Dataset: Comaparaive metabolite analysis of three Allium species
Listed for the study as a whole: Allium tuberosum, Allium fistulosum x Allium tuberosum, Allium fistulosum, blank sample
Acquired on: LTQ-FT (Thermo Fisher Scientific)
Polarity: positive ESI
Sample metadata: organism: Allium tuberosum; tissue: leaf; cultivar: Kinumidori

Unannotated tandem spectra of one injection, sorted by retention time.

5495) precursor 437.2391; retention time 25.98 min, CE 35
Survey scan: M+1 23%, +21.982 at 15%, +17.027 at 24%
m/z (Th): 419.255,391.186,351.103,404.707,393.472,418.418,408.875,423.003,428.154,422.070,421.398,428.763,195.031,361.062
I(rel): 999,731,685,670,652,570,503,420,404,399,390,341,300,242

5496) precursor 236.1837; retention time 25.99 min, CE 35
m/z (Th): 166.104,151.147,218.250,204.140,226.920,180.197,208.183,221.068,222.902,193.165
I(rel): 999,123,60,45,34,25,22,21,16,11

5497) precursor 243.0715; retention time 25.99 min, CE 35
m/z (Th): 225.145,201.865,234.066,215.134,199.175,197.221,187.155,205.160,133.015,223.917,232.894,153.059,228.210,213.242
I(rel): 999,740,282,195,168,125,102,84,77,67,65,61,60,55

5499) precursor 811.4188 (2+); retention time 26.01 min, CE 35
m/z (Th): 736.393,737.081,680.102,788.160,1164.572,722.675,666.058,1165.572,681.089,793.116,801.792,1221.589,1065.500,794.099
I(rel): 999,839,747,288,224,210,171,153,122,96,96,92,90,76

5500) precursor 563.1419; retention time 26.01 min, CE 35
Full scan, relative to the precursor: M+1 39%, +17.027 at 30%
m/z (Th): 329.201,534.016,545.150,533.297,544.172,549.158,401.416,247.048,502.009,438.879,553.436,519.397,371.143,311.053
I(rel): 999,477,465,456,442,432,334,323,289,268,250,247,245,211

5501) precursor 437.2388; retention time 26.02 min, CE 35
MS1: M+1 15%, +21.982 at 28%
m/z (Th): 419.193,350.847,377.020,401.072,409.700,396.449,421.873,261.324,357.125,232.993,415.289,390.728,373.156,379.231
I(rel): 999,384,315,314,306,292,235,215,196,179,175,170,166,164

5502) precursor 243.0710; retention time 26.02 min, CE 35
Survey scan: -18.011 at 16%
m/z (Th): 225.226,201.987,234.038,214.943,197.089,199.109,200.179,234.982,147.162,173.007,219.864,183.151,212.193,129.098
I(rel): 999,476,226,144,132,107,92,89,82,80,64,63,52,49

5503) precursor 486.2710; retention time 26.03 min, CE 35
m/z (Th): 350.136,306.242,442.173,288.248,332.170
I(rel): 999,156,17,15,14

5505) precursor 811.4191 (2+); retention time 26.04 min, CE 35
m/z (Th): 736.591,680.102,737.506,788.106,1164.541,666.080,1165.642,723.094,1065.521,801.831,681.059,1221.657,722.380,793.293
I(rel): 999,541,218,206,170,150,101,97,84,73,70,70,69,57

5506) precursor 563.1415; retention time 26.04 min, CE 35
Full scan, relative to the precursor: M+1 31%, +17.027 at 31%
m/z (Th): 329.143,545.174,533.339,534.230,544.334,438.976,475.294,548.985,401.225,502.101,247.083,519.227,434.124,531.418
I(rel): 999,816,598,572,555,460,443,439,404,400,387,344,343,312

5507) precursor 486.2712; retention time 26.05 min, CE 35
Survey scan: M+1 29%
m/z (Th): 350.115,306.127,288.179,442.041,399.144
I(rel): 999,171,13,11,11

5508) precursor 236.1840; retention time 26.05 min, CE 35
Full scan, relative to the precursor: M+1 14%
m/z (Th): 86.113,87.106,166.204
I(rel): 999,574,138

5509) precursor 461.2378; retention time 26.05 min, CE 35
m/z (Th): 442.940,430.038,445.015,427.892,429.005,444.355,445.981,295.117,413.910,373.206,401.341,415.327,370.934,407.467
I(rel): 999,164,143,85,63,52,41,41,40,29,28,22,22,19

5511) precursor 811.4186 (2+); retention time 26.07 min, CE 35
m/z (Th): 737.020,736.322,680.497,679.792,788.114,1164.567,1165.588,722.687,665.888,666.544,793.202,1221.628,1065.445,794.100
I(rel): 999,860,504,419,271,267,223,221,170,155,128,115,96,96

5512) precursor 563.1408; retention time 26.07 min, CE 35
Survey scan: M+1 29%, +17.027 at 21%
m/z (Th): 329.207,534.171,549.345,544.180,545.177,533.192,519.289,401.293,531.554,400.407,506.227,553.576,247.020,547.100
I(rel): 999,950,751,722,572,524,519,467,380,371,365,351,330,313

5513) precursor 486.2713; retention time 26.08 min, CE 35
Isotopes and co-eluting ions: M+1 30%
m/z (Th): 350.110,306.142,399.070,288.138,442.239
I(rel): 999,163,15,15,13

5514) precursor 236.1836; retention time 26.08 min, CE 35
m/z (Th): 87.120,166.052,151.158,218.184,221.262
I(rel): 999,231,29,14,13

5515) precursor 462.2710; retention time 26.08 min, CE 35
m/z (Th): 418.227,288.167,270.222,332.231,252.095,443.886,400.315
I(rel): 999,202,54,52,44,39,13

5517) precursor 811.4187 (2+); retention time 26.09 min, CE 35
m/z (Th): 736.610,679.866,680.532,1164.548,737.542,788.612,722.700,787.866,1165.573,1065.515,666.553,1221.630,794.023,802.082
I(rel): 999,298,285,147,146,124,118,100,92,83,72,67,61,59

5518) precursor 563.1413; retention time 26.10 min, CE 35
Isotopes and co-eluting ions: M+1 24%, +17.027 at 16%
m/z (Th): 533.891,545.121,329.075,475.707,506.167,543.928,548.907,516.894,401.453,531.386,513.118,542.498,339.233,442.866
I(rel): 999,903,717,447,428,420,320,297,293,282,269,259,229,225

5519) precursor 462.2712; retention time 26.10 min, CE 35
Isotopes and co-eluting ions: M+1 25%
m/z (Th): 418.182,288.169,443.908,332.155,270.192,252.089,400.284,314.139,446.014,234.150
I(rel): 999,203,68,54,49,31,19,19,15,14

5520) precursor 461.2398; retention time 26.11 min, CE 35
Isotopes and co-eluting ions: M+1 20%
m/z (Th): 442.913,429.987,444.857,428.049,414.127,442.305,195.189,429.088,451.870,417.180,413.434,373.358,196.117,445.914
I(rel): 999,186,171,123,70,67,36,35,35,27,24,21,21,21

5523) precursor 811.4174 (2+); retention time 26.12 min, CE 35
m/z (Th): 736.600,680.120,788.098,1164.584,737.508,722.572,666.116,1165.653,681.090,1065.537,1221.587,801.753,793.339,1222.614
I(rel): 999,522,181,166,149,122,117,106,78,71,69,62,60,48

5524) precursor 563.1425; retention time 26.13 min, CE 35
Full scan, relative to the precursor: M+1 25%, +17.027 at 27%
m/z (Th): 329.108,533.572,545.020,534.569,544.267,549.210,519.073,531.772,439.023,550.609,475.339,554.462,553.614,542.607
I(rel): 999,769,650,545,513,507,323,309,303,262,261,235,216,213

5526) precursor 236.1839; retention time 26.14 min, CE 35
m/z (Th): 86.090,87.093,166.126,151.083,221.147
I(rel): 999,546,104,13,10

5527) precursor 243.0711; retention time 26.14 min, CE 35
m/z (Th): 225.143,201.894,196.978,198.956,215.096,187.186,173.060,213.172,159.204,160.914,95.104,235.242,175.087,211.127
I(rel): 999,522,235,185,155,145,135,131,117,96,86,79,78,74

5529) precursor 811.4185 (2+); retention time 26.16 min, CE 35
m/z (Th): 737.028,736.314,679.840,680.548,788.113,1164.522,722.627,666.122,1165.611,793.218,1065.520,1221.567,737.896,789.053
I(rel): 999,843,402,384,270,243,205,201,185,150,113,94,92,87

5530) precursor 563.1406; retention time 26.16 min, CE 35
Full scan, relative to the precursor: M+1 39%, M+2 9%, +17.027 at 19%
m/z (Th): 534.108,545.088,533.200,329.024,544.083,519.261,549.001,502.098,247.068,553.709,400.695,439.021,531.160,371.027
I(rel): 999,766,763,748,626,493,472,454,379,355,288,287,272,263

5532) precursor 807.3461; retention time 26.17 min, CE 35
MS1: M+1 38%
m/z (Th): 645.168,613.138,492.132,775.310,774.697,460.287,757.137,627.214,480.154,789.315,416.233,432.251
I(rel): 999,299,227,188,26,24,22,22,21,19,13,10

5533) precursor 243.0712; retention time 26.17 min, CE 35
m/z (Th): 225.279,201.993,200.977,215.068,199.117,234.235,183.147,159.130,214.155,222.219,107.064,235.957,207.253,174.210
I(rel): 999,727,238,220,182,179,161,156,154,147,145,143,129,126

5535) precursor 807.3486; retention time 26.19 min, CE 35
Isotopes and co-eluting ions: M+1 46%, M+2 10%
m/z (Th): 645.043,613.107,492.217,775.157,480.291,460.101,627.184,757.460,774.209,448.189,763.208,369.124
I(rel): 999,307,288,195,27,25,21,14,13,11,10,10

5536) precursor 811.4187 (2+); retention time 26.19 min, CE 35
m/z (Th): 736.378,737.086,679.863,680.566,788.097,1164.525,666.066,1165.535,722.663,793.168,1065.449,1221.631,801.824,789.125
I(rel): 999,940,484,480,290,279,235,188,186,129,125,116,106,85

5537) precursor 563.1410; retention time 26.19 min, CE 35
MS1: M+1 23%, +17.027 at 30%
m/z (Th): 329.117,545.275,533.310,534.408,544.283,549.118,519.255,401.320,475.373,553.629,439.180,501.808,247.083,518.548
I(rel): 999,778,556,418,360,360,243,242,234,222,212,203,195,177

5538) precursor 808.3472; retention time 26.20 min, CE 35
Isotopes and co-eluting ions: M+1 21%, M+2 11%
m/z (Th): 646.131,645.122,614.305,492.185,776.179,613.238,493.250,775.138,612.541,764.176,628.368,461.148,460.241,780.440
I(rel): 999,818,242,225,219,197,190,182,32,26,25,25,24,23

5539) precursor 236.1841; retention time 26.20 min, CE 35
m/z (Th): 86.096,87.086,166.102
I(rel): 999,574,159

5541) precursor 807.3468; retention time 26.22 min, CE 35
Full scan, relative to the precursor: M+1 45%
m/z (Th): 645.050,492.154,613.091,775.159,460.239,480.134,757.156,627.172,432.356,416.359,595.208,522.222
I(rel): 999,273,248,185,27,27,24,14,12,12,11,11

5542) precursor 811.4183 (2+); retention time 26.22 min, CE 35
m/z (Th): 736.596,680.512,679.831,788.125,737.546,1164.579,722.656,1165.605,793.576,666.531,1221.559,1065.503,665.836,801.753
I(rel): 999,271,258,162,153,142,137,91,89,82,76,73,57,55

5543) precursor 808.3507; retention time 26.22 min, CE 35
m/z (Th): 646.211,645.109,614.117,776.256,493.175,492.116,613.142,775.329,790.388,780.322,461.098,628.128,758.307,481.029
I(rel): 999,435,273,173,167,164,140,98,40,39,27,23,18,14

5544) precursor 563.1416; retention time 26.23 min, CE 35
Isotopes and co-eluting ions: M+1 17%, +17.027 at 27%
m/z (Th): 329.080,533.545,534.461,545.155,544.345,353.180,439.083,549.096,519.251,462.255,531.257,542.557,474.840,371.044
I(rel): 999,804,603,523,476,465,442,410,299,286,251,244,236,235

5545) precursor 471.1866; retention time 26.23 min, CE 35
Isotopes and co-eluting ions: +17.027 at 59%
m/z (Th): 454.933,453.073,455.959,427.013,461.926,223.126,411.447,375.195,442.245,309.074,357.246,439.759,327.249,443.391
I(rel): 999,452,230,151,151,112,98,94,83,82,78,73,70,60

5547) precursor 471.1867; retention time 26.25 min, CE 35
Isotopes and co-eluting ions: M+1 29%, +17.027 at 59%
m/z (Th): 454.994,453.327,455.999,444.305,427.195,462.305,440.776,380.856,399.078,388.834,307.062,385.153,457.068,350.852
I(rel): 999,270,195,90,86,74,59,53,38,37,35,33,33,31

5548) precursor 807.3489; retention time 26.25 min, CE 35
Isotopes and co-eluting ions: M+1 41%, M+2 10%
m/z (Th): 645.128,613.181,492.203,775.283,627.298,460.143,789.329,595.275,684.182,788.552,480.300,725.734,763.425,416.109
I(rel): 999,303,294,284,28,28,20,17,16,14,14,13,12,12

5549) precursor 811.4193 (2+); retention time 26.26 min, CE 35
m/z (Th): 736.631,680.115,788.161,1164.594,737.565,722.628,1165.565,680.983,665.858,1065.581,793.623,1221.606,666.469,1222.645
I(rel): 999,493,189,180,177,169,108,97,89,77,69,68,63,51

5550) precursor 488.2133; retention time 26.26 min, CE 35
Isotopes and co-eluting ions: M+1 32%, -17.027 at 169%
m/z (Th): 452.843,306.855,289.070,416.947,162.990,434.903,273.113,231.159,399.107,246.999,351.183,270.999,470.965,470.301
I(rel): 999,858,601,469,423,385,301,182,175,143,139,125,120,119

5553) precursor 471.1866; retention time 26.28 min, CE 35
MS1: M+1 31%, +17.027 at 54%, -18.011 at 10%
m/z (Th): 455.047,456.045,461.820,427.160,452.788,453.408,381.280,359.271,442.831,301.174,331.145,397.185,435.067,462.817
I(rel): 999,368,229,225,191,150,102,100,100,78,75,75,73,72

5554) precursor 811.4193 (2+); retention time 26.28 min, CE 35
m/z (Th): 736.602,680.118,1164.577,737.454,666.148,722.689,788.560,681.048,1165.560,787.903,793.142,1221.562,1065.479,801.778
I(rel): 999,476,171,167,155,149,123,104,100,91,80,66,58,53

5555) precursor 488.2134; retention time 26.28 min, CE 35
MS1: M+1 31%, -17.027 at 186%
m/z (Th): 306.872,453.054,288.998,417.155,434.957,163.094,399.051,470.559,273.198,452.348,231.181,416.495,145.001,270.950
I(rel): 999,807,757,450,418,374,286,286,261,249,226,176,159,150

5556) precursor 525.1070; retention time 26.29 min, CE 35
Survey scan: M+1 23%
m/z (Th): 422.904,302.994,321.047,259.094,404.897,386.988,464.851,446.990,279.019
I(rel): 999,56,36,26,26,23,14,13,13

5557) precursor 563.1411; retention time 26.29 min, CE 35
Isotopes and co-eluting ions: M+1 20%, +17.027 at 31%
m/z (Th): 329.139,533.504,545.206,534.251,401.200,503.197,450.453,549.360,540.458,476.051,531.210,553.227,501.893,371.126
I(rel): 999,875,554,521,335,320,318,303,250,234,229,224,188,176

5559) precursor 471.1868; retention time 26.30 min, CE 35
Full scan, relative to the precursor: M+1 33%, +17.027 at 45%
m/z (Th): 454.922,456.035,453.308,426.937,462.138,427.973,443.148,373.048,309.198,231.208,383.129,406.971,367.693,381.187
I(rel): 999,577,297,252,172,105,79,71,67,62,59,59,59,56

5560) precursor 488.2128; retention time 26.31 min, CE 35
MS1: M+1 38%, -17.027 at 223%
m/z (Th): 306.868,453.021,289.081,417.011,435.070,163.095,273.206,452.240,231.116,399.198,470.340,271.100,351.219,255.188
I(rel): 999,921,725,502,482,460,302,265,209,209,199,140,125,123

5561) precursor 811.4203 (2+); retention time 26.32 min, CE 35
m/z (Th): 736.592,680.085,788.139,737.482,1164.592,722.680,681.032,1165.559,1065.516,793.131,666.522,1221.616,665.772,794.146
I(rel): 999,506,200,196,171,117,101,100,83,75,72,66,54,47

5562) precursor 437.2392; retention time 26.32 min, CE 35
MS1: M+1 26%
m/z (Th): 419.406,376.731,394.171,335.362,320.818,421.991,392.300,358.658,422.991,291.255,391.136,380.231,381.149,393.195
I(rel): 999,827,800,742,688,652,618,551,534,527,524,485,420,390

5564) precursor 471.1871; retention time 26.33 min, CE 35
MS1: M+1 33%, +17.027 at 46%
m/z (Th): 455.009,452.964,461.862,455.940,427.152,408.711,223.282,366.868,442.195,399.097,435.108,309.028,386.902,406.730
I(rel): 999,376,373,331,306,104,100,98,92,86,86,80,75,74

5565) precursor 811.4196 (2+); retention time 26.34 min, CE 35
m/z (Th): 736.649,680.108,737.544,1164.559,722.703,787.893,788.656,1165.586,681.074,665.807,793.178,666.583,1065.575,1221.587
I(rel): 999,488,156,142,118,106,92,88,86,79,74,64,64,63

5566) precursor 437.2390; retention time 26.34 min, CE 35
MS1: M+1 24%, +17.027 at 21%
m/z (Th): 419.251,351.115,393.022,393.965,390.891,401.127,275.046,418.146,428.152,409.150,411.809,408.477,313.113,380.955
I(rel): 999,764,417,310,269,256,235,205,185,176,152,144,134,119

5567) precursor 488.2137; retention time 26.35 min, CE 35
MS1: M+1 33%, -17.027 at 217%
m/z (Th): 306.974,452.911,288.952,163.025,434.908,417.109,231.207,399.172,470.403,273.228,452.291,271.011,290.985,144.931
I(rel): 999,907,901,505,440,422,251,247,246,220,170,146,139,137

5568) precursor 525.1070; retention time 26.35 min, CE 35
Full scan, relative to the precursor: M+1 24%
m/z (Th): 422.947,303.051,320.994,405.031,258.939,279.044,386.972,357.077,507.185,447.093,464.916
I(rel): 999,60,42,27,26,19,16,13,12,10,10

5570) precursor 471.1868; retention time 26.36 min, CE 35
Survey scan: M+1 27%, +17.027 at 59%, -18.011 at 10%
m/z (Th): 454.977,462.270,455.978,427.270,453.282,385.221,407.162,223.163,309.166,429.002,415.098,357.249,233.266,417.070
I(rel): 999,492,487,431,330,156,98,96,86,85,77,65,61,60

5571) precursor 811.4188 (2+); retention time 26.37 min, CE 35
m/z (Th): 736.325,737.080,680.567,679.844,1164.550,788.121,1165.596,722.627,793.534,1065.583,665.863,1221.558,666.600,727.708
I(rel): 999,931,554,442,277,257,171,168,156,107,106,96,92,89

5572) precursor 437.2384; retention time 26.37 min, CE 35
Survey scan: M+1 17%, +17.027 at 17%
m/z (Th): 419.204,393.310,423.168,418.423,392.450,427.512,390.773,381.105,274.095,345.326,294.330,341.209,435.153,279.941
I(rel): 999,671,608,599,398,333,244,243,218,195,161,150,149,145

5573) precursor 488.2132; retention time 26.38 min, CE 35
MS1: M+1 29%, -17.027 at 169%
m/z (Th): 452.993,288.985,307.122,434.880,417.082,162.966,399.124,470.141,231.204,400.135,470.942,472.061,273.171,473.030
I(rel): 999,502,466,365,357,346,329,310,278,278,240,215,213,175

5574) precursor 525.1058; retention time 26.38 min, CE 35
m/z (Th): 422.870,303.113,507.122,320.903,258.961,405.073,508.908,439.200,506.056,279.013,387.118,356.968,463.365,209.223
I(rel): 999,57,51,45,29,26,25,22,21,18,18,17,15,14

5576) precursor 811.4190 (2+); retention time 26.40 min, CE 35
m/z (Th): 736.365,737.058,680.118,788.182,1164.561,722.650,666.058,1165.613,1221.521,1065.480,801.633,793.178,680.983,1066.526
I(rel): 999,956,834,315,265,208,196,174,123,118,110,104,101,85

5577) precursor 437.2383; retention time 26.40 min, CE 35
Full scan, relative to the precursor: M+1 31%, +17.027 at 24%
m/z (Th): 393.241,419.290,351.168,409.204,420.455,418.279,410.113,365.036,293.051,394.416,421.459,403.963,295.284,201.196
I(rel): 999,998,636,455,358,329,246,214,194,174,169,159,132,119

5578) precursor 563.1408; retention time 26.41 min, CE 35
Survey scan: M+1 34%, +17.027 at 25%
m/z (Th): 533.592,329.194,534.453,549.091,545.138,519.104,544.381,247.042,311.147,353.185,439.220,501.898,503.190,532.396
I(rel): 999,852,531,433,399,352,333,235,227,224,218,206,194,181

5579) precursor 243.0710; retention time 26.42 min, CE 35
m/z (Th): 225.144,202.061,199.149,215.095,161.098,173.203,196.966,200.152,228.122,211.217,235.232,175.117,183.190,171.147
I(rel): 999,630,333,272,168,167,154,152,143,126,123,122,114,111

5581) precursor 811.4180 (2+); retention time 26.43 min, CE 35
m/z (Th): 736.606,680.125,788.171,737.483,1164.563,1165.563,722.429,681.058,723.153,1065.449,1221.604,665.821,801.668,793.235
I(rel): 999,495,191,162,156,104,77,73,73,72,71,67,56,56

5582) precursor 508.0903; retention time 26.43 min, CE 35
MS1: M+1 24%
m/z (Th): 476.000,490.164,491.909,489.248,427.923,494.401,492.902,461.377,296.094,415.903,247.167,472.177,497.534,199.113
I(rel): 999,785,535,241,125,73,70,62,61,54,48,48,47,47

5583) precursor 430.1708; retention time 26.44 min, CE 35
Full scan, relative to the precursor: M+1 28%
m/z (Th): 231.143,189.163,273.081,376.934,255.104,248.044,359.009,266.084,207.083,161.150,187.124,144.982,127.039,137.053
I(rel): 999,913,863,772,440,404,321,316,211,123,110,89,82,78

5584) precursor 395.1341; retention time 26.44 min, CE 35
m/z (Th): 379.915,378.937,377.227,381.043,363.220,349.092,336.891,337.921,359.061,386.114,351.271,376.362,311.928,348.424
I(rel): 999,467,368,310,201,161,157,143,115,113,100,99,84,75

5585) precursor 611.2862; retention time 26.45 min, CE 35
m/z (Th): 449.228,398.301,397.349,448.267,578.283,450.226,399.338,437.217,195.097,366.275,369.207,436.199,579.313,368.242
I(rel): 999,975,468,434,297,176,154,140,138,120,96,75,66,65

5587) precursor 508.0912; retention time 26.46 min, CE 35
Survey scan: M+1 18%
m/z (Th): 476.043,490.220,489.349,491.790,475.106,462.343,464.097,461.498,345.161,472.285,498.825,402.339,496.731,423.317
I(rel): 999,499,464,461,155,143,135,131,120,96,74,67,66,63

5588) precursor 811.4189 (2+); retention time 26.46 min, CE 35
m/z (Th): 737.089,736.352,679.872,680.565,788.121,1164.566,666.070,722.651,1165.574,793.593,1221.604,1065.427,801.688,1222.644
I(rel): 999,938,501,486,302,280,218,199,164,155,129,123,92,85

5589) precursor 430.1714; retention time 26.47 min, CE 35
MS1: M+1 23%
m/z (Th): 189.110,273.096,231.123,376.976,255.113,248.038,359.045,266.042,207.020,394.926,161.178,249.073,127.123,187.032
I(rel): 999,880,865,662,403,346,331,291,235,142,118,107,100,81

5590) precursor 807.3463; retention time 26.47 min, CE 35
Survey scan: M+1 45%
m/z (Th): 775.211,645.170,613.214,684.269,652.263,522.180,490.287,757.316,448.168,595.275,492.301,460.186
I(rel): 999,458,398,106,62,38,19,19,15,14,13,13

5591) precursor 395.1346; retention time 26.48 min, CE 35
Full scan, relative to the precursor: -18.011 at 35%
m/z (Th): 379.923,378.908,377.069,385.976,376.198,380.761,273.067,278.929,367.031,231.130,254.983,311.013,363.179,374.676
I(rel): 999,896,373,176,172,167,151,133,121,121,97,94,74,72

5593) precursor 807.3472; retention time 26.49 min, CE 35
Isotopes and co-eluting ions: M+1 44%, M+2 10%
m/z (Th): 775.237,613.247,645.241,684.229,652.255,522.201,757.271,595.319,492.224,490.294,448.242
I(rel): 999,406,379,91,51,27,23,18,17,15,11

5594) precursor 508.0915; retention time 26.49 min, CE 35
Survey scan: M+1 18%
m/z (Th): 476.167,490.098,492.050,489.315,491.375,475.313,461.862,259.139,346.209,421.840,283.192,484.793,425.225,345.350
I(rel): 999,687,417,362,305,289,196,119,89,73,65,65,65,62

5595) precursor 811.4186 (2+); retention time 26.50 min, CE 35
m/z (Th): 736.430,737.189,680.115,788.704,1164.476,666.101,722.654,1165.547,680.982,1065.539,787.853,793.235,1221.645,801.632
I(rel): 999,819,814,239,233,229,224,183,159,136,135,127,115,89

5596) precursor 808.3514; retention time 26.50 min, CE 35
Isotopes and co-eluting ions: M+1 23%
m/z (Th): 775.281,776.243,613.258,645.212,614.300,646.215,684.159,652.217,685.240,653.144,522.159,757.194,490.266,758.116
I(rel): 999,405,327,266,134,99,67,43,36,23,20,15,14,12

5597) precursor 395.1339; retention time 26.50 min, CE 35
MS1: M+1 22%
m/z (Th): 378.948,379.940,377.175,380.864,337.067,376.432,340.287,323.108,353.140,351.171,348.902,367.199,338.037,339.040
I(rel): 999,958,445,304,244,202,175,160,140,111,104,103,92,90

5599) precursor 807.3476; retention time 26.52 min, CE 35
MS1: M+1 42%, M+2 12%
m/z (Th): 775.208,613.315,645.188,684.157,652.191,757.306,522.197,595.196,490.210,448.203
I(rel): 999,331,258,71,42,18,17,16,15,11

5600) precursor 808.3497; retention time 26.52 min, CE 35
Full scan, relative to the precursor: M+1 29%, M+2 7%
m/z (Th): 775.216,613.237,645.197,776.235,614.270,684.146,652.167,646.178,522.263,490.202,685.288,757.253,653.242,595.296
I(rel): 999,307,241,230,72,65,41,32,18,16,15,15,13,10

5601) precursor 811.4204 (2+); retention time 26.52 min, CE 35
m/z (Th): 736.360,737.063,680.128,1164.589,788.150,666.102,722.673,681.078,1165.593,727.734,1221.578,793.678,1065.511,788.975
I(rel): 999,842,777,300,249,211,158,138,137,110,110,99,97,86

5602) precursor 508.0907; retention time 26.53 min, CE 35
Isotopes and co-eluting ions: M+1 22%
m/z (Th): 476.177,491.986,490.144,489.366,491.074,475.121,462.487,463.976,252.290,416.127,453.178,448.101,466.759,445.212
I(rel): 999,879,698,473,270,194,148,146,114,107,104,103,99,92

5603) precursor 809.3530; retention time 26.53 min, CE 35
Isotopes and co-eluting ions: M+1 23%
m/z (Th): 776.280,777.335,614.253,646.209,615.222,647.256,775.622,613.218,685.224,645.241,686.263,653.270,654.220,758.152
I(rel): 999,818,340,208,201,103,87,79,75,50,48,47,27,21

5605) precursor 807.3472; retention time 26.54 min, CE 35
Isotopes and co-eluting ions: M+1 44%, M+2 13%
m/z (Th): 775.214,613.226,645.186,684.168,652.234,757.285,522.154,490.297,448.306
I(rel): 999,323,173,57,50,21,13,12,10

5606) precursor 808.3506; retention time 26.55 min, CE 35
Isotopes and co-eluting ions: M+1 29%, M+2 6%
m/z (Th): 775.211,613.207,776.339,645.193,614.282,684.171,646.292,652.177,522.164,757.236,653.231,490.184,685.352
I(rel): 999,281,255,182,78,64,38,38,15,14,13,13,12

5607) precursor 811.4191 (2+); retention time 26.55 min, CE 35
m/z (Th): 736.570,680.097,788.148,1164.559,737.578,1165.590,722.725,666.076,793.283,1065.453,801.714,1221.564,727.965,680.996
I(rel): 999,461,197,186,153,109,106,105,76,69,66,64,62,60

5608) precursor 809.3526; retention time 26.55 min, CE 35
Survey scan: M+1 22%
m/z (Th): 776.254,777.233,614.306,646.244,615.292,775.604,613.414,645.368,685.187,647.293,653.206,686.251,654.315,758.186
I(rel): 999,486,274,182,124,115,113,51,50,49,45,29,21,20
